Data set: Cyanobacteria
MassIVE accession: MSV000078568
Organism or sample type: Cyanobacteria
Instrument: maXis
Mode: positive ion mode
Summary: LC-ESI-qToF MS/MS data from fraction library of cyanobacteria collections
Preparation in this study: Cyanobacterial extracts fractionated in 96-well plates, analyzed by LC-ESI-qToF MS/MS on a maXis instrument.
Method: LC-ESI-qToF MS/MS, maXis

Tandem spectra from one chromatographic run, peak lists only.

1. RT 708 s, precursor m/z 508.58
210.06; 11 | 255.29; 11 | 256.27; 40 | 263.29; 12 | 268.30; 10 | 270.32; 11 |
402.43; 10 | 426.03; 12 | 506.24; 11 | 508.58; 100

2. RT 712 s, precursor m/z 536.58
69.38; 10 | 111.03; 11 | 252.92; 11 | 284.29; 17 | 318.79; 12 | 325.82; 12 |
467.29; 11 | 534.41; 12 | 534.56; 11 | 536.58; 100

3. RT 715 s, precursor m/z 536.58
170.31; 10 | 270.30; 11 | 282.28; 10 | 284.29; 12 | 284.34; 13 | 285.34; 11 |
492.55; 13 | 494.53; 14 | 533.84; 11 | 536.58; 100

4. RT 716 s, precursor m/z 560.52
156.92; 29 | 158.97; 49 | 167.02; 28 | 219.45; 28 | 226.95; 38 | 279.19; 46 |
558.49; 30 | 558.55; 81 | 560.39; 45 | 560.52; 100

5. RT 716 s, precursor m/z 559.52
226.95; 21 | 279.19; 6 | 280.88; 6 | 326.96; 7 | 335.34; 6 | 466.85; 6 |
515.02; 8 | 518.97; 7 | 559.38; 17 | 559.52; 100

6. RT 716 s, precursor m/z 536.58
200.96; 10 | 226.95; 9 | 227.96; 9 | 260.94; 9 | 270.32; 12 | 282.27; 10 |
284.30; 18 | 296.34; 9 | 534.58; 14 | 536.58; 100

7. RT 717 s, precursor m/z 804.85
63.46; 10 | 146.12; 100 | 226.95; 81 | 362.92; 38 | 363.94; 12 | 430.91; 24 |
498.90; 22 | 566.89; 18 | 634.88; 22 | 737.53; 10

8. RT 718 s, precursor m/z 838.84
158.96; 20 | 226.95; 100 | 294.95; 16 | 362.92; 34 | 430.91; 34 | 498.90; 15 |
566.89; 58 | 634.87; 28 | 702.86; 60 | 770.84; 27

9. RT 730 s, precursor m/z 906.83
226.95; 100 | 294.94; 23 | 362.92; 51 | 430.91; 58 | 498.90; 25 | 566.89; 24 |
634.88; 31 | 702.87; 39 | 770.85; 35 | 903.56; 25

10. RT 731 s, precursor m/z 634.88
158.96; 28 | 226.95; 100 | 254.29; 9 | 294.94; 8 | 362.93; 77 | 430.91; 87 |
431.92; 17 | 498.91; 18 | 499.90; 8 | 566.89; 14

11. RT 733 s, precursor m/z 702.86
158.96; 33 | 226.95; 100 | 362.93; 21 | 363.93; 9 | 430.92; 58 | 431.92; 10 |
498.90; 19 | 499.90; 7 | 566.89; 11 | 699.63; 7

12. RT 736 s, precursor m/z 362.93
158.97; 68 | 166.07; 4 | 195.11; 4 | 226.95; 100 | 227.96; 6 | 360.23; 8 |
361.14; 6 | 361.24; 5 | 363.15; 6 | 363.23; 5

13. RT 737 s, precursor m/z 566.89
158.96; 26 | 226.95; 81 | 294.94; 26 | 362.93; 100 | 363.93; 15 | 430.91; 43 |
522.57; 6 | 533.37; 5 | 564.62; 6 | 566.62; 7

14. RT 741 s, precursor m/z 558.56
158.97; 6 | 226.95; 15 | 286.90; 7 | 354.90; 10 | 430.93; 7 | 526.31; 7 |
556.57; 6 | 558.28; 7 | 558.40; 7 | 558.56; 100

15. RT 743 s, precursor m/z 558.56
158.96; 12 | 226.95; 19 | 235.13; 7 | 279.19; 8 | 284.91; 8 | 362.93; 12 |
554.75; 8 | 556.55; 11 | 558.47; 8 | 558.56; 100

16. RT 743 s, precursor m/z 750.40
226.95; 14 | 693.36; 11 | 709.38; 100 | 710.38; 43 | 711.38; 32 | 712.38; 21 |
713.39; 16 | 746.84; 16 | 747.83; 29 | 750.52; 16

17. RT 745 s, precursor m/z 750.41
88.99; 8 | 158.97; 9 | 226.95; 18 | 447.89; 9 | 709.38; 100 | 710.38; 48 |
711.38; 96 | 712.38; 40 | 746.84; 10 | 747.85; 9

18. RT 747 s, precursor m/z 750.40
226.95; 6 | 653.32; 3 | 693.35; 9 | 695.36; 4 | 709.38; 100 | 710.38; 56 |
711.38; 55 | 712.39; 18 | 713.38; 5 | 748.85; 4

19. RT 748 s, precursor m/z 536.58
185.03; 9 | 226.95; 11 | 270.31; 8 | 270.37; 9 | 431.71; 8 | 437.48; 7 |
467.03; 8 | 533.52; 10 | 536.57; 100 | 536.66; 10

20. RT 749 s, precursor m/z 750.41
653.33; 3 | 693.35; 5 | 694.35; 2 | 695.35; 4 | 709.38; 100 | 710.38; 42 |
711.38; 55 | 712.38; 22 | 713.38; 4 | 747.85; 2

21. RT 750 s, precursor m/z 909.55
158.97; 22 | 226.95; 100 | 362.93; 18 | 430.91; 29 | 498.90; 20 | 566.88; 25 |
631.26; 41 | 634.88; 24 | 770.85; 31 | 909.56; 45

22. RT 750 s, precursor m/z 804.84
146.12; 17 | 158.96; 18 | 214.52; 12 | 226.95; 100 | 294.94; 18 | 362.93; 21 |
430.91; 31 | 498.91; 13 | 566.89; 19 | 634.88; 14

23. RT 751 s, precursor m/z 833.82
158.96; 20 | 194.78; 15 | 218.62; 26 | 226.95; 100 | 294.94; 25 | 362.92; 16 |
430.91; 27 | 566.89; 29 | 634.87; 26 | 702.87; 31
